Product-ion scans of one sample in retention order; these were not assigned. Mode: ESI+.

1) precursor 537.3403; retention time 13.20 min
{211.0156,4 282.2785,18 374.2138,5 426.8037,5 489.7948,11 489.8332,5 515.1313,4 535.1946,5 535.3155,6 537.3397,100}

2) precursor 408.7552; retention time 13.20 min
{86.0973,21 163.0155,22 172.9876,22 184.0729,100 187.0021,21 189.0028,18 339.1893,21 359.2031,27 406.2612,24 407.1889,34}

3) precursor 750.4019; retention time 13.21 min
{124.9987,5 184.0733,100 185.0786,11 693.3458,7 709.3813,34 710.3874,12 711.3833,19 746.6025,22 747.6129,19 748.6158,6}

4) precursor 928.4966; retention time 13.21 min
{146.9815,9 184.0739,100 185.0753,8 305.9784,27 599.5183,5 760.5901,35 761.5883,18 762.5980,9 782.5728,10 783.5739,5}

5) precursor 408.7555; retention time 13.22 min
{86.0963,18 184.0750,100 187.0074,23 256.0239,21 262.2564,22 263.2556,28 264.2652,36 339.1902,21 357.1969,28 407.1887,29}

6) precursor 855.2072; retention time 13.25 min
{184.0744,12 285.0089,12 299.0644,15 355.0717,25 356.0701,15 357.0679,11 371.1040,19 372.1020,11 373.1014,11 855.2076,100}

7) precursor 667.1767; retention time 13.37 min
{149.0457,53 225.0433,55 239.0941,45 281.0536,25 299.0635,50 355.0686,47 359.0290,75 360.0239,24 429.0896,100 430.0901,29}

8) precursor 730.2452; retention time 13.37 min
{125.0007,12 184.0734,100 225.0425,20 285.0098,16 299.0604,12 355.0705,29 356.0688,11 371.1019,24 429.0923,26 445.1216,11}

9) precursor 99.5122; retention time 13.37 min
{78.9988,20 84.9916,10 88.0031,79 89.0007,10 93.0547,10 97.0086,100}

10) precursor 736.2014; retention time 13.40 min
{124.9997,5 184.0737,100 185.0761,7 225.0448,5 300.0646,4 301.0585,4 371.1019,4 373.0998,5 734.5714,29 736.2028,26}

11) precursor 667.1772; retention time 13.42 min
{225.0427,29 239.0989,25 299.0622,36 341.0180,24 355.0710,48 356.0705,26 359.0282,67 429.0872,100 430.0918,30 431.0953,25}

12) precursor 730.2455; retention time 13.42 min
{184.0732,100 225.0414,14 266.9998,13 299.0607,19 355.0699,28 359.0307,20 371.1010,26 429.0886,32 430.0908,10 445.1171,17}

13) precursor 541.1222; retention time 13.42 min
{281.0508,3 282.0526,3 299.0634,4 300.0576,4 301.0617,9 505.1097,4 521.1483,3 538.3577,8 539.1602,4 541.1212,100}

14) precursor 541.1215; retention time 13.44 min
{147.0676,2 267.0182,3 283.0528,3 299.0645,7 300.0648,5 301.0594,8 505.1064,5 506.1024,2 538.3455,6 541.1213,100}

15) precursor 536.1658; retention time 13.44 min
{149.0453,32 265.0219,15 281.0518,42 283.0307,17 299.0624,100 300.0643,25 344.9761,17 503.1115,26 504.1137,16 519.1368,16}

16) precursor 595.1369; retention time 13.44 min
{207.0331,18 223.0634,53 225.0430,53 281.0513,44 282.0539,17 297.0843,39 298.0866,19 299.0633,100 355.0713,96 356.0717,27}

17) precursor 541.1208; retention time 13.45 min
{283.0492,2 299.0615,2 300.0612,3 301.0622,5 347.9672,1 417.0353,2 505.1045,4 538.1574,3 538.3509,4 541.1210,100}

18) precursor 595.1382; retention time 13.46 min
{223.0651,28 225.0421,36 265.0222,21 281.0536,28 297.0843,57 298.0847,26 299.0630,100 300.0637,24 355.0696,80 356.0736,23}

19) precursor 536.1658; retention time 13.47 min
{149.0457,23 167.0558,20 281.0499,32 299.0623,100 300.0636,22 344.9769,24 415.0368,23 503.1069,24 519.1403,22 536.1684,16}

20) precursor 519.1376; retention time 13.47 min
{223.0681,19 225.0415,42 239.0944,25 281.0522,26 282.0530,24 299.0620,100 300.0615,35 301.0677,27 415.0456,19 503.1119,30}

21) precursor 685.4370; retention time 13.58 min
{97.1020,6 123.1158,6 175.1531,7 177.1596,5 201.1444,5 203.1810,7 317.2103,5 497.2957,7 616.5678,5 685.4352,100}

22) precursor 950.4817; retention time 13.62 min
{146.9820,30 184.0724,9 577.5206,13 599.5056,28 600.5023,8 723.4868,11 724.5013,13 782.5684,100 783.5707,38 784.5668,7}

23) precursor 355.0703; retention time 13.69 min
{117.9619,13 181.0846,17 232.1551,11 240.9494,14 250.9728,11 268.9836,30 285.0108,79 286.0067,16 353.1990,26 355.0725,100}

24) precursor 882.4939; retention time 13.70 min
{86.0956,5 102.0904,6 104.1063,10 184.0722,10 246.9077,8 247.9031,5 305.9796,100 306.9822,20 880.4904,12 882.4921,83}

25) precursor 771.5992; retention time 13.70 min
{124.9984,6 184.0734,100 185.0765,10 760.5760,2 767.1578,4 768.1543,71 768.5890,8 769.1559,44 769.5916,5 771.6046,8}

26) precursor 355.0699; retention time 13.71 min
{91.0580,14 218.1278,9 267.0020,10 267.9948,9 285.0089,32 286.0135,16 329.2191,7 329.8903,7 353.2708,8 355.0705,100}

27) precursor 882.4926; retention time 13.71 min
{86.0958,11 104.1084,8 146.9835,9 184.0723,21 303.9885,7 305.9828,100 306.9830,13 578.5234,7 880.5021,7 882.4915,72}

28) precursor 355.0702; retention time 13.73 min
{91.0558,14 181.0915,10 207.1050,9 266.9994,17 274.1262,9 285.0076,35 287.0067,12 295.1393,10 347.0521,9 355.0718,100}

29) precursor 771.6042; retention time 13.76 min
{125.0017,4 146.9813,2 184.0732,100 185.0735,4 359.0262,2 760.5858,4 768.1527,18 768.5883,10 769.1549,9 769.5922,6}

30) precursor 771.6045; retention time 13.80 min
{86.0958,4 146.9807,4 184.0736,100 185.0741,6 760.5800,6 768.1648,10 768.5910,11 769.1633,3 769.5891,5 771.6034,7}

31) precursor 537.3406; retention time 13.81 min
{124.9875,23 171.0605,24 214.8941,23 282.2777,43 283.2850,28 297.2894,27 489.8052,22 535.3091,26 535.5248,22 537.3463,100}

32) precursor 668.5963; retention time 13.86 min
{101.0715,10 140.9926,5 179.0791,6 238.1477,10 241.1057,9 299.0628,7 343.0270,6 517.4877,6 611.3216,8 668.5983,100}

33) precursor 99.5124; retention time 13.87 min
{79.0003,18 88.0032,19 97.0100,100 98.0105,20}

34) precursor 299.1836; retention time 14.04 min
{96.0943,8 136.1174,8 158.0775,6 239.0959,10 253.1759,22 256.2675,5 275.1944,6 279.2692,9 284.0275,8 299.1811,100}

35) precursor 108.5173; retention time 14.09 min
{97.0129,100}

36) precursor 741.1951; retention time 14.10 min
{149.0437,25 167.0561,22 184.0742,37 225.0430,26 239.0953,26 281.0521,40 299.0619,100 359.0295,33 429.0883,30 503.1104,32}

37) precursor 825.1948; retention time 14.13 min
{124.9981,8 184.0737,100 185.0764,8 207.0324,6 363.9800,7 784.5723,6 821.6283,16 822.6452,10 823.6265,6 825.1946,67}

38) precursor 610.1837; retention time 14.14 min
{239.0982,29 266.9992,31 281.0515,18 285.0100,36 299.0632,26 355.0707,100 356.0720,32 357.0669,25 400.9853,17 610.1844,90}

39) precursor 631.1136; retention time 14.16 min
{107.9664,3 164.0690,3 266.9941,3 281.2938,3 441.8269,3 479.2489,3 585.5394,4 617.9272,4 628.3230,4 631.1138,100}

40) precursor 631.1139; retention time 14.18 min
{171.0868,2 264.2656,3 267.0045,3 313.0512,2 573.6010,2 589.9615,2 602.5172,3 628.5420,2 629.5640,4 631.1157,100}

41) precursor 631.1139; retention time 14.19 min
{95.0844,2 147.9823,2 223.0660,3 255.0979,2 283.2861,2 299.0555,2 355.0770,2 628.5397,2 629.5541,2 631.1159,100}

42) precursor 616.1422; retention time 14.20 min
{240.0943,27 268.9982,26 287.0084,28 301.0603,25 356.0711,33 357.0697,58 358.0677,55 613.1846,100 614.1846,32 616.1402,40}

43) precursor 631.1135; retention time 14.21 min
{227.0399,3 282.2904,2 291.2067,2 357.2126,2 402.1737,2 460.7647,2 481.6562,2 615.4529,2 629.5657,2 631.1152,100}

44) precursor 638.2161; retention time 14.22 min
{101.0707,100 177.1113,7 282.2862,8 537.5425,9 571.9963,5 596.3684,7 635.1093,49 636.1187,16 636.6521,9 638.2222,15}

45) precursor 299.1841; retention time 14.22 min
{209.8879,6 225.1253,6 231.8586,4 253.1771,6 258.1333,4 262.1392,5 282.2764,12 283.2838,6 284.3060,5 299.1843,100}

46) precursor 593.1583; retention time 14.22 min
{221.0814,15 223.0592,15 267.0008,34 281.0502,19 285.0096,14 326.9705,17 355.0721,100 356.0763,15 373.0800,19 415.0446,14}

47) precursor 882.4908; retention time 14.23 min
{104.1072,9 184.0745,5 185.0723,7 246.9051,8 303.9925,10 305.9805,100 306.9767,15 577.5377,6 880.4905,16 882.5005,54}

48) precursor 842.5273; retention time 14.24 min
{146.9818,63 184.0738,100 599.4945,47 724.4971,16 782.5632,26 783.5742,22 838.6343,19 839.6361,15 840.5224,53 842.5327,18}

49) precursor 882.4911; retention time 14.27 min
{146.9798,8 184.0759,17 305.9817,100 306.9786,10 307.9813,10 504.3441,7 782.5589,7 879.4884,7 880.4820,8 882.4920,71}

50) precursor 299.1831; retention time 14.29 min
{81.0702,5 135.0836,5 162.9043,5 173.1227,8 184.8616,5 195.0639,5 210.0918,7 255.2891,5 282.2788,7 299.1816,100}

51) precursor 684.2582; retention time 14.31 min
{207.0344,28 223.0650,18 225.0443,35 226.0432,19 251.0973,100 252.0941,23 266.9987,11 299.0627,19 317.2071,12 355.0670,10}

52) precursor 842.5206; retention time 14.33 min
{146.9821,68 184.0726,100 599.5003,46 600.5040,16 723.4895,18 782.5724,52 783.5730,20 838.6268,27 840.5300,62 842.5247,22}

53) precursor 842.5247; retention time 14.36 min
{146.9826,47 184.0732,100 577.5157,14 599.5031,27 723.5035,17 782.5665,51 783.5657,23 838.6218,27 840.5274,60 842.5190,39}

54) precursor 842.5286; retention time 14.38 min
{146.9820,56 184.0736,100 599.5023,21 723.4997,25 782.5662,31 838.6235,31 839.1711,19 839.6302,20 840.5260,63 842.5306,27}

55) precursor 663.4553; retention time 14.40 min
{101.0734,20 327.0811,27 328.0788,20 383.1426,26 439.2019,58 440.2085,18 495.2659,100 551.3347,36 608.3976,20 663.4596,83}

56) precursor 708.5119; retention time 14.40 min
{327.0789,65 383.1373,63 439.2055,47 495.2696,100 551.3315,55 552.3354,30 607.3849,45 663.4493,86 664.4539,61 708.5193,65}

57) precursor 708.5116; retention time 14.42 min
{327.0771,26 383.1410,76 439.2025,39 495.2675,49 496.2712,23 551.3309,56 607.3909,35 663.4536,100 664.4564,61 708.5145,57}

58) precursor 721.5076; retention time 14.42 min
{184.0739,4 383.1391,7 439.1970,4 495.2688,8 607.3973,4 663.4595,12 664.4592,9 685.4343,100 686.4378,15 721.5037,5}

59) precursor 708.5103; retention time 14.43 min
{327.0768,40 383.1379,36 439.2005,47 495.2640,100 551.3279,82 552.3265,32 608.4092,32 663.4576,57 664.4609,30 708.5120,59}

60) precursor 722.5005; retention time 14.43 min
{184.0745,4 383.1403,5 439.2002,4 495.2681,8 551.3267,7 607.3846,4 663.4492,11 685.4360,100 686.4372,35 703.4482,3}

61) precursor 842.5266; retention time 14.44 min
{86.0954,17 146.9812,48 184.0738,100 577.5160,16 599.4976,23 782.5710,25 839.1797,54 840.1695,45 840.5215,40 842.5363,16}

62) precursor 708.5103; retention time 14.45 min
{327.0780,36 383.1386,65 439.2025,100 495.2672,72 551.3307,83 552.3365,28 607.3893,44 663.4573,87 664.4548,41 708.5092,31}

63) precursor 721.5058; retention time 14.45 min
{184.0750,9 439.2002,6 495.2516,3 551.3300,4 552.3293,4 607.3940,3 663.4501,13 664.4586,3 685.4352,100 686.4412,22}

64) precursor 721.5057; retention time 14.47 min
{184.0729,12 327.0754,6 439.2060,6 495.2668,10 551.3337,7 663.4594,11 664.4599,5 685.4352,100 686.4329,14 703.4395,4}

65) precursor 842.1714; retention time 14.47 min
{146.9808,33 184.0732,87 599.4985,18 723.4937,11 782.5650,19 838.6284,19 839.1749,100 840.1762,73 840.5271,24 842.1733,39}

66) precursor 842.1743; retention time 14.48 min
{146.9816,18 184.0732,79 577.5092,12 599.5038,16 782.5737,22 838.6260,28 839.1751,100 840.1777,86 840.5289,31 842.1742,33}

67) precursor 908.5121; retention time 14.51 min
{87.0590,23 124.0853,24 146.9820,44 283.0266,20 305.9811,28 577.5164,31 599.4975,34 723.5023,23 782.5662,100 783.5796,38}

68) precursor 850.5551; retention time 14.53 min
{146.9815,60 184.0734,18 577.5214,18 578.5233,12 599.5036,40 600.5084,16 723.4867,23 782.5704,100 783.5638,36 850.5560,39}

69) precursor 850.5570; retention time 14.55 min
{86.0968,16 146.9829,95 184.0741,31 577.5200,27 599.5018,51 600.5048,11 723.4926,10 782.5699,100 783.5686,29 850.5570,44}

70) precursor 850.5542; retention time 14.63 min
{86.0959,13 146.9814,59 184.0732,34 577.5232,13 599.4999,30 600.5053,17 723.4964,17 782.5668,100 783.5712,40 850.5574,40}

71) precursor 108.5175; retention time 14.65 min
{78.9997,26 88.0041,94 90.0004,14 90.9897,14 97.0086,100 98.0131,73 98.9595,13 100.9922,19 106.0149,28 107.0154,13}

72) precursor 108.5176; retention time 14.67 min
{78.0001,21 78.0146,14 78.9995,26 88.0042,50 88.0516,15 91.9376,30 97.0099,61 98.0130,61 100.0127,27 106.0156,100}

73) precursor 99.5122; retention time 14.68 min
{78.9989,13 79.9964,3 80.9933,1 83.9968,6 84.9939,2 88.0041,79 89.0019,16 97.0095,100 97.9807,2 98.0063,23}

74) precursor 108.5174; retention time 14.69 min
{78.9988,26 82.9994,21 88.0046,100 89.0065,34 96.0099,16 97.0104,76 98.0137,95 100.0149,25 104.9793,14 106.0163,58}

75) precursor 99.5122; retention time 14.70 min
{78.9989,17 83.9984,2 84.9946,2 87.0039,3 88.0041,69 88.0249,3 89.0013,10 96.0111,2 97.0098,100 98.0066,23}

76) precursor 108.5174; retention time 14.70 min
{77.9982,21 78.9975,21 83.9947,12 87.0040,100 87.9784,13 88.0035,47 96.0075,29 97.0093,55 98.0125,67 106.0147,47}

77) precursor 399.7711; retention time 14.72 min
{124.9993,7 163.0141,12 313.2082,11 321.2121,19 322.2116,7 331.2150,11 339.2235,100 340.2216,21 341.2213,7 357.2321,46}

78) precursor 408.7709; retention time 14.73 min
{86.0973,50 163.0143,96 184.0713,67 337.1733,48 337.2069,49 339.2182,70 354.1952,61 355.1925,100 357.1952,45 357.2314,55}

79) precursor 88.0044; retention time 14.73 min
{77.0002,22 77.9992,100 84.0926,19 86.0063,18 88.0073,20}

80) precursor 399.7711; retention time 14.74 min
{86.0975,10 295.1968,14 319.1951,12 321.2113,18 331.2132,17 339.2211,100 340.2257,58 357.2303,42 358.2371,18 399.7727,16}

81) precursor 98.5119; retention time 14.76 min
{77.9978,6 79.9981,3 82.9977,4 85.9495,3 87.0039,100 88.0044,27 89.0032,3 90.9496,6 96.0091,65 97.0097,12}

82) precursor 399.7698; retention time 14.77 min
{143.0012,10 314.2039,13 319.1991,11 321.2087,42 331.2129,31 339.2218,100 340.2253,28 357.2308,30 377.0189,12 399.7663,15}

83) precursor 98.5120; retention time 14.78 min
{77.9990,16 84.8945,2 86.0051,4 87.0041,100 88.0041,12 88.0237,2 88.9992,2 90.9475,2 96.0089,58 96.0325,2}

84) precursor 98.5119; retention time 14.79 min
{77.9982,17 78.9990,2 82.9973,5 86.0067,2 87.0040,100 88.0042,4 90.9490,2 96.0091,43 96.0376,2 97.0091,7}

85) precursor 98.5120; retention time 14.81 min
{77.9988,21 79.0147,2 85.0223,4 86.0066,7 87.0042,100 88.0035,10 90.9472,3 96.0088,64 96.0331,5 97.0094,8}

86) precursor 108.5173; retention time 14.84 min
{77.0018,2 77.9988,22 82.9959,8 86.0065,7 87.0038,100 95.0101,4 96.0091,50 98.0146,2 99.0135,4 105.0146,5}

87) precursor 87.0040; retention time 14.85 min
{77.0012,24 77.9981,35 81.9968,14 82.9977,18 87.0039,100}

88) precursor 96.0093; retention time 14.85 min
{77.0007,14 77.9986,17 81.0320,13 85.9849,17 86.0057,100 87.0050,52 96.0080,17}

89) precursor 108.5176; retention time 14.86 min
{77.0012,4 77.9989,18 82.9960,4 86.0060,8 87.0038,100 95.0112,5 96.0091,53 98.0142,3 99.0133,4 105.0143,4}

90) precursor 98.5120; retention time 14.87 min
{77.9985,14 82.9964,7 86.0063,5 87.0040,100 88.0030,2 90.9492,2 95.0116,5 96.0091,71 96.0337,1 97.0101,5}

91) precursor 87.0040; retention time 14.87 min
{77.0028,14 78.0009,13 82.9958,26 84.9565,11 87.0047,100}

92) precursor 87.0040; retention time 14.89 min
{76.9975,45 77.9393,27 77.9993,35 87.0051,100}

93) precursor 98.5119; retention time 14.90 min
{77.9982,22 82.9956,3 86.0066,2 87.0038,100 88.0043,3 89.9392,2 90.9483,4 92.0017,2 96.0093,67 97.0101,4}

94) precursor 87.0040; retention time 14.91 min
{77.0007,76 81.9982,8 87.0031,100}

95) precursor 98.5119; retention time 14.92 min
{77.9983,16 78.0218,2 82.9964,5 86.0054,7 87.0040,100 90.9468,2 90.9891,1 91.0084,1 95.0104,4 96.0088,57}

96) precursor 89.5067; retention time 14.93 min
{77.9987,15 82.9968,5 86.0064,4 87.0039,100 88.0045,3}

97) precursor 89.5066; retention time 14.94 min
{77.9987,18 82.9973,3 86.0061,4 87.0039,100 88.0042,3}

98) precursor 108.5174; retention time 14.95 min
{77.9985,22 82.9959,4 86.0061,3 87.0040,100 95.0121,2 96.0090,67 98.0128,2 99.0127,3 99.9461,3 105.0147,5}

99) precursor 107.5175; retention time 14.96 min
{77.0024,11 77.9984,16 86.0067,56 87.0039,100 88.9317,43 89.9395,12 90.9479,14 96.0087,36 105.0147,12 105.9347,18}

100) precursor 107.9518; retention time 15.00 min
{77.9994,34 81.9379,37 86.0066,28 87.0044,100 88.9324,12 89.9387,16 95.0127,9 96.0090,36 99.9482,29 105.0145,11}

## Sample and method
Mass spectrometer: maXis 4G
Run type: blank
Title: Nobel twin study blood plasma
Accession: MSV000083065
